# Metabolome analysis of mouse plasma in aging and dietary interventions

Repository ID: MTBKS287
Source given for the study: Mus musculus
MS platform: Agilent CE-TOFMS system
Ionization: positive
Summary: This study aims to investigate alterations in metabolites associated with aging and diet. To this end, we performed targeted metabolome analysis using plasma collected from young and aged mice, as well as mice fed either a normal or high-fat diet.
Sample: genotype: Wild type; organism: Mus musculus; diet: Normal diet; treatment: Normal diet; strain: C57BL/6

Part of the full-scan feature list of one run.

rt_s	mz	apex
9	66.841	3.7e3
9	190.985	2.7e3
9	182.998	2.4e3
9	68.016	3.6e3
10	67.333	2.4e3
11	116.996	3.9e3
13	67.256	2.8e3
13	68.071	2.6e3
14	66.578	4.8e3
15	66.024	8.6e3
15	413.330	3.2e3
16	65.865	1.1e4
16	129.033	1.1e4
16	66.361	6.5e3
16	297.239	2.8e3
17	87.080	2.4e3
17	66.465	5.4e3
17	66.855	3.8e3
18	161.059	4.5e3
18	64.904	2.3e3
19	160.999	3.4e3
20	125.039	2.4e3
20	267.234	2.3e3
21	67.498	2.3e3
22	251.073	2.5e3
23	66.540	5.0e3
24	129.029	1.1e4
24	66.653	4.4e3
24	66.865	3.5e3
25	65.827	1.2e4
25	203.078	2.3e3
26	182.032	2.9e3
27	66.160	1.3e4
27	385.291	2.5e3
27	413.331	3.1e3
29	116.986	3.9e3
29	267.228	2.3e3
29	107.069	3.4e3
30	66.451	5.4e3
32	68.017	4.1e3
33	413.323	3.6e3
33	162.991	3.4e3
34	107.072	3.7e3
34	97.211	2.3e3
35	129.033	1.0e4
35	68.072	2.6e3
36	182.038	2.3e3
37	67.200	3.0e3
38	97.171	5.1e3
38	66.804	3.6e3
38	83.149	2.8e3
38	67.238	2.7e3
39	66.019	8.4e3
40	67.030	3.0e3
41	66.596	4.6e3
41	192.987	4.4e3
43	129.029	1.1e4
43	66.870	3.5e3
43	67.025	3.2e3
44	66.625	4.3e3
44	68.021	3.6e3
44	66.898	3.3e3
45	297.245	2.8e3
45	64.018	2.6e3
45	66.394	6.5e3
45	443.334	4.5e3
45	117.010	2.4e3
46	65.818	1.2e4
46	162.990	2.9e3
47	297.239	2.6e3
47	64.022	2.4e3
49	162.995	3.3e3
50	385.291	2.4e3
50	101.013	2.3e3
52	66.408	5.8e3
52	68.019	3.7e3
52	66.945	3.6e3
53	51.106	2.5e3
53	66.390	5.9e3
54	87.080	2.6e3
55	66.181	1.3e4
55	68.998	5.6e3
55	67.021	3.2e3
55	129.033	1.0e4
55	83.149	2.5e3
56	385.297	2.4e3
57	65.921	9.7e3
57	67.166	3.6e3
57	165.020	2.5e3
57	203.078	2.5e3
59	116.997	4.0e3
59	67.030	3.1e3
59	101.013	2.4e3
61	64.951	2.3e3
61	67.238	2.7e3
63	201.112	2.3e3
63	165.020	2.8e3
65	164.991	3.2e3
66	67.209	2.9e3
67	55.037	1.0e4
67	68.997	5.1e3
67	311.254	4.4e3
69	117.010	2.4e3
69	129.033	1.1e4
69	69.000	4.8e3
71	66.277	7.5e3
71	68.021	3.9e3
71	413.330	2.9e3
71	68.068	2.5e3
71	355.281	6.0e3
71	67.408	2.3e3
72	66.512	5.0e3
73	67.026	3.3e3
73	66.338	6.1e3
73	116.986	4.0e3
73	487.366	2.8e3
75	66.488	5.1e3
76	66.832	3.8e3
77	66.535	4.8e3
77	68.018	3.7e3
78	182.032	3.0e3
79	66.559	4.7e3
79	137.032	2.3e3
79	162.990	3.8e3
81	68.023	3.9e3
81	66.380	5.9e3
83	107.072	3.8e3
83	267.228	2.3e3
83	64.998	2.7e3
86	66.441	5.4e3
87	66.300	6.8e3
87	66.361	6.3e3
89	129.029	1.0e4
89	68.020	3.7e3
89	164.991	3.2e3
89	165.020	2.5e3
89	55.037	1.0e4
89	311.254	4.8e3
89	97.216	2.3e3
90	182.033	2.8e3
91	66.578	4.6e3
91	107.069	3.2e3
92	429.319	2.3e3
93	66.427	5.7e3
93	66.502	5.0e3
93	135.028	3.4e3
93	66.695	4.0e3
93	67.370	2.5e3
94	67.181	3.4e3
95	66.883	3.5e3
95	297.238	2.5e3
95	68.071	2.5e3
95	385.290	2.5e3
96	83.149	2.6e3
97	93.092	5.0e3
98	153.035	6.8e3
99	116.986	4.7e3
99	165.020	2.6e3
99	311.260	3.9e3
99	66.789	3.6e3
99	164.991	3.0e3
101	66.757	3.9e3
101	68.067	2.6e3
101	66.205	9.4e3
103	66.550	4.9e3
105	67.399	2.4e3
105	129.029	1.0e4
105	66.399	5.7e3
105	385.290	2.2e3
106	197.229	2.5e3
107	67.446	2.2e3
108	267.234	2.3e3
109	87.080	2.6e3
109	66.700	4.0e3
110	66.615	4.5e3
110	135.023	3.1e3
111	117.009	2.8e3
112	116.986	3.7e3
112	101.009	2.6e3
112	68.076	2.5e3
113	66.253	7.5e3
113	182.032	2.6e3
113	251.073	2.7e3
114	66.926	3.3e3
115	101.013	2.6e3
116	66.190	1.2e4
116	66.281	7.1e3
116	385.298	2.5e3
117	66.794	3.7e3
117	183.215	2.4e3
117	66.587	4.6e3
118	67.025	3.1e3
119	65.967	9.0e3
119	165.021	2.9e3
121	201.112	2.3e3
121	116.997	4.7e3
121	164.991	3.0e3
122	83.149	2.7e3
122	67.361	2.3e3
123	64.942	2.5e3
123	66.634	4.3e3
123	97.211	2.3e3
125	183.211	2.3e3
126	267.228	2.2e3
127	67.351	2.4e3
128	66.606	4.5e3
129	64.932	2.3e3
129	66.775	3.8e3
129	64.975	2.7e3
131	129.033	9.8e3
131	116.986	4.3e3
131	67.261	2.6e3
133	413.330	3.2e3
133	64.018	2.7e3
134	55.037	1.1e4
134	66.479	5.5e3
134	66.681	4.4e3
135	297.238	2.6e3
135	83.149	2.4e3
135	64.886	2.2e3
136	66.160	1.3e4
136	116.996	4.0e3
137	165.021	2.6e3
137	182.038	2.6e3
137	66.182	1.2e4
137	66.912	3.3e3
137	385.290	2.3e3
138	116.986	4.0e3
139	129.032	9.9e3
140	355.280	6.2e3
140	297.245	2.6e3
140	64.975	2.5e3
141	68.997	5.9e3
141	65.883	1.1e4
141	153.031	6.9e3
141	413.323	3.6e3
143	66.427	5.5e3
143	311.260	4.3e3
143	162.995	3.4e3
143	297.238	2.5e3
146	68.018	3.9e3
146	66.907	3.4e3
146	59.050	2.7e3
147	65.808	1.2e4
147	66.230	8.0e3
147	68.024	3.8e3
147	101.010	2.5e3
148	311.254	5.0e3
149	165.004	3.0e3
149	413.330	3.0e3
150	66.596	4.5e3
151	107.072	3.6e3
152	93.092	5.1e3
153	67.242	2.7e3
155	66.234	8.4e3
156	66.014	8.5e3
156	165.014	2.8e3
158	93.051	5.2e3
158	66.531	4.9e3
158	116.986	4.4e3
159	164.991	2.8e3
159	165.021	2.7e3
159	65.996	8.7e3
159	66.361	6.1e3
159	203.078	2.8e3
159	101.012	2.4e3
160	67.432	2.3e3
161	68.022	4.2e3
161	162.995	3.4e3
161	67.238	2.8e3
164	355.281	6.1e3
165	66.893	3.4e3
165	487.358	2.9e3
166	66.860	3.6e3
166	183.215	2.3e3
167	66.757	3.9e3
167	66.926	3.4e3
167	64.932	2.2e3
168	68.022	4.0e3
168	487.365	2.8e3
168	87.079	2.8e3
169	116.996	4.7e3
169	66.775	3.9e3
169	65.902	1.0e4
169	66.024	8.8e3
169	116.986	4.3e3
169	182.033	2.6e3
169	117.009	2.4e3
170	66.253	7.5e3
170	164.984	2.7e3
171	311.260	4.6e3
176	165.013	2.6e3
177	66.296	6.7e3
177	66.403	6.1e3
178	97.171	5.9e3
178	97.202	3.5e3
179	67.016	3.1e3
179	65.869	1.1e4
179	55.037	1.1e4
179	311.254	5.1e3
180	66.530	4.7e3
181	251.073	3.0e3
181	66.770	3.8e3
181	64.016	2.3e3
181	87.077	2.3e3
182	85.026	5.2e3
182	429.318	2.8e3
183	66.799	3.7e3
183	101.009	2.3e3
184	129.033	1.1e4
184	66.615	4.5e3
185	83.149	2.5e3
187	67.021	3.1e3
187	164.991	3.0e3
189	413.330	3.1e3
189	487.366	3.0e3
189	182.038	2.7e3
189	64.020	3.0e3
190	66.160	1.2e4
190	66.427	5.6e3
191	385.297	2.6e3
192	65.921	9.6e3
192	487.358	2.9e3
192	67.238	2.8e3
193	66.625	4.3e3
193	385.290	2.3e3
194	66.841	3.6e3
195	67.219	2.8e3
195	64.975	2.6e3
197	66.206	9.0e3
197	183.215	2.3e3
197	385.297	2.2e3
198	84.962	2.5e3
199	66.460	5.7e3
199	135.028	3.6e3
199	93.053	5.2e3
199	107.072	3.9e3
200	162.995	3.4e3
201	93.089	5.4e3
201	116.996	4.3e3
201	165.021	2.7e3
201	66.160	1.2e4
201	267.234	2.4e3
202	182.032	3.1e3
203	66.851	3.4e3
203	101.010	2.4e3
203	97.216	2.3e3
204	66.408	6.1e3
204	107.069	3.4e3
205	65.822	1.2e4
205	67.323	2.5e3
206	68.020	3.9e3
207	311.260	4.0e3
207	67.219	2.9e3
207	83.149	2.5e3
207	87.084	2.3e3
207	125.039	2.9e3
208	64.016	2.6e3
208	201.117	2.3e3
209	67.285	2.6e3
209	66.559	4.9e3
210	55.037	1.1e4
210	93.053	5.5e3
210	51.106	2.4e3
211	413.323	3.9e3
211	107.072	3.8e3
211	355.281	6.2e3
211	67.238	2.8e3
212	97.202	2.3e3
213	297.245	2.7e3
213	116.986	4.8e3
214	385.290	2.5e3
215	311.254	4.4e3
216	487.366	2.9e3
217	182.038	2.8e3
219	65.864	1.1e4
219	67.228	2.8e3
219	67.261	2.8e3
220	68.017	3.8e3
220	107.069	3.5e3
220	251.073	2.4e3
221	65.977	9.0e3
221	487.358	2.8e3
221	64.019	2.5e3
221	101.009	2.5e3
221	97.215	2.3e3
221	429.319	2.2e3
222	67.021	3.3e3
222	51.106	2.2e3
223	129.029	9.8e3
223	93.056	5.1e3
223	162.990	3.5e3
223	251.079	2.6e3
224	101.012	2.4e3
225	66.709	4.0e3
225	182.032	3.0e3
225	164.991	2.9e3
225	69.000	4.9e3
225	51.106	2.2e3
226	65.841	1.1e4
